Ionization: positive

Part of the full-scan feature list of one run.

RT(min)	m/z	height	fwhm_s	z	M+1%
3.65	177.053	1.6e2	4	-	-
3.66	467.088	1.0e2	4	-	-
3.66	727.147	8.0e1	4	-	-
3.67	449.082	1.2e2	3	-	-
3.71	401.146	1.2e2	2	-	-
3.78	595.125	2.8e2	3	1	28
3.79	265.147	1.2e2	3	-	-
3.80	603.087	8.6e1	7	-	-
3.81	583.113	9.2e2	3	-	-
3.81	580.103	1.7e2	7	-	-
3.83	727.144	1.4e2	4	-	-
3.85	408.159	4.3e2	3	1	21
3.85	406.145	8.0e1	4	-	-
3.86	581.089	6.4e3	5	-	-
3.86	582.112	3.0e3	6	-	-
3.86	1161.191	3.7e2	3	1	57
3.86	563.103	2.2e2	4	1	33
3.86	1742.279	1.0e2	3	1	65
3.86	245.178	2.4e2	3	-	-
3.86	584.116	2.3e2	6	-	-
3.86	613.098	1.7e2	7	-	-
3.86	579.093	1.1e2	7	-	-
3.86	634.011	8.5e1	4	-	-
3.88	1145.203	2.2e2	2	1	55
3.89	566.117	2.6e3	3	1	29
3.89	547.107	2.4e2	3	-	-
3.91	723.039	1.3e2	3	-	-
3.92	612.120	4.8e3	3	1	35
3.92	1221.206	2.9e2	3	-	-
3.92	664.024	1.7e2	4	-	-
3.92	612.880	1.3e2	3	-	-
3.92	1831.293	1.1e2	2	-	-
3.92	614.387	9.9e1	4	-	-
3.92	209.149	9.3e1	3	-	-
3.93	449.078	3.5e2	4	1	27
3.93	610.111	2.9e2	3	-	-
3.93	665.032	1.6e2	3	1	37
3.93	609.102	1.5e2	3	-	-
3.93	1275.116	1.4e2	2	1	59
3.94	643.100	1.6e2	3	-	-
3.97	757.155	1.5e2	3	1	40
3.97	422.133	1.2e2	4	-	-
3.97	727.151	1.0e2	3	-	-
4.00	595.122	4.7e2	3	1	28
4.03	652.759	2.0e2	2	2	67
4.06	565.101	5.4e3	2	-	-
4.06	566.117	2.3e3	3	1	28
4.06	245.178	2.9e2	3	1	14
4.06	547.106	1.7e2	3	1	30
4.06	587.088	8.0e1	3	-	-
4.08	727.150	2.6e2	4	1	33
4.08	339.053	7.2e2	3	-	-
4.08	787.169	1.5e2	3	1	43
4.10	612.121	8.1e1	3	-	-
4.12	450.084	8.5e2	3	-	-
4.12	431.075	9.3e1	3	-	-
4.15	773.129	1.1e2	3	-	-
4.15	1130.205	1.1e2	3	-	-
4.16	565.088	6.5e3	2	-	-
4.16	566.117	3.7e3	4	1	30
4.16	547.105	4.1e2	4	1	27
4.16	610.221	1.4e2	4	-	-
4.16	1183.124	1.3e2	3	1	36
4.16	1694.277	1.1e2	3	-	-
4.16	587.101	9.5e1	5	-	-
4.25	237.184	9.6e1	3	-	-
4.29	596.126	4.9e3	3	1	36
4.29	433.087	5.5e2	3	1	24
4.29	648.033	1.9e2	3	-	-
4.29	649.040	1.8e2	4	1	33
4.29	1242.128	1.7e2	3	1	102
4.34	480.190	1.2e3	3	1	28
4.38	760.149	2.6e2	4	1	21
4.38	179.068	1.4e2	3	-	-
4.39	758.140	3.1e3	3	-	-
4.39	565.117	2.9e2	4	-	-
4.41	787.135	8.4e3	3	1	35
4.41	1573.257	8.4e1	4	1	69
4.42	626.134	4.6e3	3	1	35
4.42	482.206	9.1e2	4	1	27
4.42	463.094	2.9e2	3	-	-
4.42	627.415	1.4e2	4	-	-
4.42	678.043	1.2e2	5	-	-
4.42	819.128	1.1e2	3	1	36
4.42	681.081	9.3e1	4	-	-
4.43	679.039	1.2e2	5	1	32
4.43	647.109	9.0e1	4	1	30
4.46	480.190	9.9e2	3	1	30
4.50	482.206	5.7e2	3	1	25
4.50	496.188	1.0e2	3	-	-
4.51	801.158	1.5e2	2	-	-
4.51	158.962	9.2e1	31	-	-
4.52	653.088	1.7e2	4	-	-
4.52	683.092	1.6e3	3	1	31
4.53	579.135	8.0e1	4	-	-
4.54	279.160	1.6e2	4	-	-
4.56	433.085	6.6e2	3	1	27
4.57	496.185	1.0e2	3	1	36
4.57	757.138	1.8e2	4	-	-
4.58	787.144	1.7e2	4	1	53
4.62	347.149	1.1e2	3	-	-
4.65	503.155	1.1e3	3	1	31
4.65	311.113	3.1e2	3	-	-
4.65	341.124	2.8e2	2	-	-
4.65	323.115	2.3e2	4	-	-
4.65	520.159	1.4e2	4	-	-
4.65	669.114	1.3e2	4	-	-
4.65	358.125	1.0e2	4	-	-
4.65	137.061	8.1e1	3	-	-
4.66	757.137	5.5e2	3	-	-
4.66	593.111	2.1e2	4	-	-
4.67	609.142	8.1e1	3	1	34
4.68	147.044	3.1e2	3	-	-
4.68	787.145	2.6e2	3	-	-
4.68	165.054	8.0e1	3	-	-
4.71	463.093	6.9e2	3	-	-
4.73	449.080	6.4e2	3	1	25
4.75	655.130	1.1e2	3	-	-
4.76	479.088	2.7e2	4	-	-
4.84	147.046	1.2e2	5	-	-
4.84	823.141	9.0e1	2	-	-
4.85	802.163	5.2e3	3	1	33
4.85	177.053	1.2e2	4	-	-
4.85	147.044	1.1e2	4	-	-
4.85	741.145	4.7e3	3	1	37
4.86	493.101	1.0e3	3	1	29
4.86	331.064	9.4e2	4	1	27
4.88	772.153	5.9e3	4	1	35
4.88	825.072	1.2e2	3	1	46
4.88	1542.288	8.1e1	3	1	48
4.89	793.128	8.6e1	5	-	-
4.90	385.108	1.4e2	3	-	-
4.91	655.137	8.4e2	3	1	33
4.91	347.060	2.6e2	3	-	-
4.95	515.121	3.2e2	3	1	34
4.95	207.061	1.2e2	4	-	-
4.96	595.126	1.1e2	13	-	-
4.98	671.134	3.5e2	3	1	30
4.99	158.962	9.9e1	23	-	-
5.03	639.142	2.0e3	3	1	31
5.03	569.273	9.6e1	3	-	-
5.06	655.136	1.3e2	5	1	29
5.07	609.137	1.2e2	3	-	-
5.07	596.236	9.8e1	3	1	37
5.09	577.113	9.3e2	3	1	32
5.09	347.059	2.5e2	4	-	-
5.09	509.093	2.0e2	4	1	28
5.12	625.129	5.0e2	3	1	35
5.12	741.145	7.8e2	3	1	37
5.15	801.161	3.2e2	3	1	45
5.17	771.151	8.0e2	4	1	39
5.26	859.120	1.1e3	3	1	41
5.29	829.115	9.8e1	7	-	-
5.29	588.034	8.6e1	4	1	30
5.29	494.094	2.1e3	3	-	-
5.29	985.175	2.1e3	3	1	46
5.29	495.110	7.2e2	4	-	-
5.29	331.068	1.4e2	4	-	-
5.29	1038.084	1.4e2	4	1	90
5.30	492.094	1.4e2	4	-	-
5.30	522.213	1.3e2	6	-	-
5.32	214.174	2.4e2	3	-	-
5.33	463.093	4.6e2	3	1	26
5.33	507.080	2.1e2	3	1	31
5.34	191.140	1.7e2	3	-	-
5.34	133.103	1.1e2	3	-	-
5.34	393.166	1.1e2	4	1	30
5.34	158.963	8.6e1	3	-	-
5.40	835.191	8.0e1	2	-	-
5.46	659.154	1.1e2	5	-	-
5.51	831.163	6.2e2	3	1	43
5.51	493.100	1.2e3	4	1	25
5.51	745.142	2.1e2	3	1	38
5.51	331.066	1.5e2	5	-	-
5.51	495.114	9.3e1	5	-	-
5.53	689.153	1.2e3	4	1	37
5.53	719.161	1.0e3	3	1	39
5.53	515.118	3.3e2	3	-	-
5.53	754.191	1.6e2	4	1	42
5.54	759.153	8.6e1	3	1	46
5.56	801.157	9.3e1	3	-	-
5.59	158.962	1.1e2	14	-	-
5.63	659.148	1.7e2	4	-	-
5.63	660.140	8.2e1	4	-	-
5.65	719.161	1.9e2	5	-	-
5.67	801.157	6.7e2	4	1	40
5.68	567.134	1.3e2	3	-	-
5.72	689.153	1.4e3	3	1	35
5.73	771.142	1.2e2	4	1	37
5.77	411.012	8.4e2	4	1	25
5.78	331.067	1.5e2	4	-	-
5.80	579.093	2.5e2	4	1	26
5.82	1123.057	1.0e2	6	-	-
5.83	557.128	2.8e2	4	1	33
5.94	1461.665	8.2e1	5	-	-
6.05	699.140	2.5e2	4	1	39
6.05	775.152	8.3e1	3	1	33
6.07	659.148	9.5e1	4	-	-
6.12	689.155	3.0e2	5	1	37
6.29	689.160	1.6e2	3	-	-
6.33	430.104	1.2e2	2	-	-
6.35	669.130	8.5e1	6	-	-
6.39	873.103	9.9e1	4	1	46
6.40	761.168	1.4e3	5	1	40
6.40	801.160	2.3e2	5	1	40
6.40	802.155	1.0e2	4	1	47
6.41	557.127	6.1e2	5	1	35
6.41	796.203	3.5e2	4	1	40
6.48	419.078	8.0e1	4	-	-
7.09	331.062	8.2e2	5	-	-
7.09	332.071	2.0e2	5	-	-
7.13	527.119	4.0e2	7	1	34
7.13	383.134	1.0e2	6	-	-
7.14	351.197	5.0e2	6	1	28
7.14	710.315	4.5e2	6	1	68
7.15	266.051	8.1e1	7	-	-
7.16	195.134	2.1e2	7	1	16
7.16	712.326	1.1e2	6	-	-
7.17	713.325	1.6e2	6	1	43
7.17	681.367	9.5e1	5	-	-
7.18	275.186	6.8e2	5	-	-
7.18	293.198	4.6e2	6	-	-
7.31	527.120	2.5e2	8	1	33
7.33	158.962	1.3e2	119	-	-
7.55	715.351	3.9e2	8	1	37
7.55	387.148	8.2e1	9	-	-
7.56	353.211	5.5e2	8	-	-
7.56	295.213	5.3e2	8	-	-
7.56	683.417	8.2e1	7	-	-
7.57	714.346	5.0e2	7	-	-
7.57	277.206	3.4e2	8	-	-
7.57	149.133	1.3e2	8	-	-
7.57	213.146	8.5e1	8	-	-
7.59	685.397	1.3e2	6	-	-
7.59	354.216	1.3e2	7	-	-
7.60	716.352	1.4e2	6	-	-
7.60	296.219	1.2e2	9	-	-
7.60	366.132	9.3e1	8	-	-
7.61	195.134	3.4e2	8	-	-
7.63	719.352	9.4e1	8	-	-
7.64	599.278	2.1e2	3	1	32
7.65	598.274	2.7e2	4	-	-
7.67	197.151	1.8e2	7	-	-
7.67	271.075	9.3e1	7	-	-
7.69	179.139	5.0e2	8	1	19
7.70	238.059	1.3e2	7	-	-
7.70	482.203	3.8e2	7	-	-
7.70	161.130	3.8e2	9	-	-
7.70	279.085	1.1e2	8	-	-
7.71	179.137	4.9e2	4	-	-
7.71	483.208	2.0e2	7	-	-
7.71	269.075	1.4e2	8	-	-
7.71	485.218	1.1e2	6	-	-
7.72	453.249	1.0e2	7	-	-
8.22	158.963	1.3e2	130	-	-
9.07	432.214	2.7e2	13	1	28
9.07	105.074	8.8e1	13	1	8
9.07	387.158	6.7e2	13	1	29
9.11	409.136	1.6e2	5	-	-
9.14	433.217	8.0e1	11	-	-
9.15	418.200	1.5e2	14	-	-
9.19	409.142	1.8e2	14	-	-
9.96	158.962	9.1e1	29	-	-
10.23	694.353	8.7e1	4	-	-
10.25	353.254	1.6e2	8	-	-
10.27	337.222	1.0e2	17	-	-
10.30	381.243	1.1e2	14	-	-
10.43	158.963	8.2e1	49	-	-
10.49	694.350	2.9e2	17	-	-
10.49	354.257	1.4e2	16	1	13
10.49	335.247	8.5e1	6	-	-
10.49	731.238	1.0e2	18	-	-
10.50	701.305	1.0e2	4	-	-
10.51	261.213	9.7e1	9	1	25
10.57	476.248	5.0e2	17	1	25
10.58	477.247	1.4e2	8	-	-
10.61	518.288	1.4e3	17	1	31
10.71	699.304	6.9e2	16	1	36
10.71	353.251	5.5e2	17	-	-
10.71	730.231	1.8e2	17	-	-
10.71	695.352	1.1e2	17	-	-
10.71	261.212	9.9e1	6	-	-
10.77	477.254	1.4e2	11	-	-
10.79	520.256	1.6e2	8	-	-
10.90	520.234	9.9e1	5	-	-
11.08	277.205	4.7e2	16	1	26
11.12	479.269	9.3e1	10	-	-
11.26	353.257	1.4e2	5	-	-
11.28	353.254	1.4e2	13	-	-
11.36	522.262	1.8e2	8	-	-
11.36	527.207	1.2e2	4	-	-
11.38	479.265	4.2e2	16	-	-
11.39	527.199	1.2e2	7	-	-
11.40	335.245	1.8e2	8	-	-
11.43	520.299	3.0e3	17	-	-
11.48	335.240	1.9e2	3	-	-
11.51	560.342	1.0e2	13	-	-
11.52	537.267	5.8e2	17	-	-
11.52	1052.532	1.4e2	10	-	-
11.53	333.227	2.6e2	18	1	25
11.54	527.206	1.3e2	10	-	-
11.55	487.215	4.9e2	17	1	27
11.55	469.208	2.6e2	17	1	30
11.55	1051.527	2.2e2	9	-	-
11.56	335.243	2.1e2	10	-	-
11.56	546.325	1.1e2	10	-	-
11.56	982.459	1.0e2	14	1	49
11.56	505.223	9.5e1	18	-	-
11.57	538.269	2.0e2	17	-	-
11.57	480.275	9.6e1	10	-	-
11.58	478.259	1.5e3	16	-	-
11.58	542.275	8.0e1	5	-	-
11.63	521.306	1.0e3	17	-	-
11.64	542.283	1.3e2	17	-	-
11.66	579.244	2.0e2	26	-	-
11.69	279.222	2.0e2	16	-	-
11.69	532.314	1.4e2	16	-	-
11.69	261.214	1.3e2	16	-	-
11.70	353.250	5.9e2	17	1	25
11.70	546.320	8.1e1	6	-	-
11.77	496.308	1.6e2	16	-	-
11.81	489.232	1.1e2	6	-	-
11.86	522.249	2.6e2	15	1	31
11.97	489.230	1.2e2	11	-	-
11.99	335.248	1.9e2	6	-	-
12.03	454.265	4.0e2	15	1	26
12.09	496.306	1.2e3	15	1	30
12.24	498.313	8.2e1	13	1	31
12.25	579.255	1.6e2	15	-	-
12.46	522.320	4.9e2	14	1	30
12.98	711.419	1.4e2	3	-	-
13.02	659.321	8.4e1	7	-	-
13.06	465.693	8.4e1	13	-	-
13.06	531.369	3.3e2	13	1	39
13.06	895.428	3.3e2	11	1	47
13.06	711.413	2.4e2	12	-	-
13.06	549.378	2.0e2	12	1	39
13.06	890.476	1.3e2	11	1	59
13.06	532.367	1.3e2	6	-	-
13.07	873.450	2.0e2	11	1	55
13.07	466.193	9.0e1	6	-	-
13.08	465.190	1.6e2	13	-	-
13.17	895.417	1.3e2	3	-	-
13.25	417.216	8.1e1	19	1	27
13.28	337.260	2.0e2	56	-	-
13.33	353.251	1.0e2	10	1	25
13.45	312.249	8.9e1	10	-	-
13.50	539.158	9.4e1	9	1	27
13.59	491.246	1.0e2	16	-	-
13.61	311.244	4.0e2	24	-	-
13.64	465.233	1.5e2	23	1	39
13.67	447.221	1.2e2	8	-	-
13.67	505.224	1.4e2	10	1	30
13.69	312.249	1.1e2	12	-	-
13.69	447.229	9.6e1	6	-	-
13.70	539.149	8.6e1	7	-	-
13.72	336.311	1.6e2	10	-	-
13.75	417.218	1.4e2	25	1	29
13.76	524.337	1.1e2	11	-	-
14.02	139.991	8.7e1	47	-	-
14.12	374.286	1.2e2	6	1	30
14.13	279.219	6.3e2	8	-	-
14.13	337.134	1.2e2	7	-	-
14.14	352.305	2.4e2	7	-	-
14.14	280.226	1.7e2	7	-	-
14.15	335.137	2.4e2	7	-	-
14.19	271.078	1.4e2	7	-	-
14.21	497.279	2.8e2	7	1	31
14.21	736.390	1.0e2	5	-	-
14.23	384.673	1.3e2	11	-	-
14.23	626.281	1.1e2	9	-	-
14.23	627.294	1.1e2	6	-	-
14.23	551.393	8.3e1	5	-	-
14.24	549.376	9.3e2	9	1	39
14.24	756.466	4.0e2	7	1	44
14.24	742.452	3.4e2	8	1	44
14.24	335.244	2.7e2	8	-	-
14.24	533.382	2.0e2	6	1	25
14.24	271.178	1.9e2	5	-	-
14.24	1443.775	1.5e2	7	1	93
14.24	1193.624	1.3e2	8	1	66
14.24	667.331	1.1e2	7	-	-
14.25	733.393	3.0e3	9	1	43
14.25	531.365	1.9e3	9	1	42
14.25	711.413	1.3e3	8	1	40
14.25	728.439	4.9e2	8	1	48
14.25	739.369	3.4e2	7	2	83
14.25	693.405	2.0e2	8	1	44
14.25	625.282	1.7e2	9	2	65
14.25	813.331	1.5e2	8	1	44
14.25	741.361	1.3e2	5	-	-
14.25	707.348	1.0e2	9	-	-
14.26	384.174	2.9e2	10	-	-
14.26	353.261	8.6e1	4	-	-
14.27	385.171	1.6e2	11	1	26
14.27	337.257	1.4e2	8	-	-
14.27	433.217	1.0e2	8	-	-
14.27	466.241	2.1e2	7	-	-
14.27	618.381	9.8e1	7	-	-
14.27	270.084	9.4e1	6	-	-
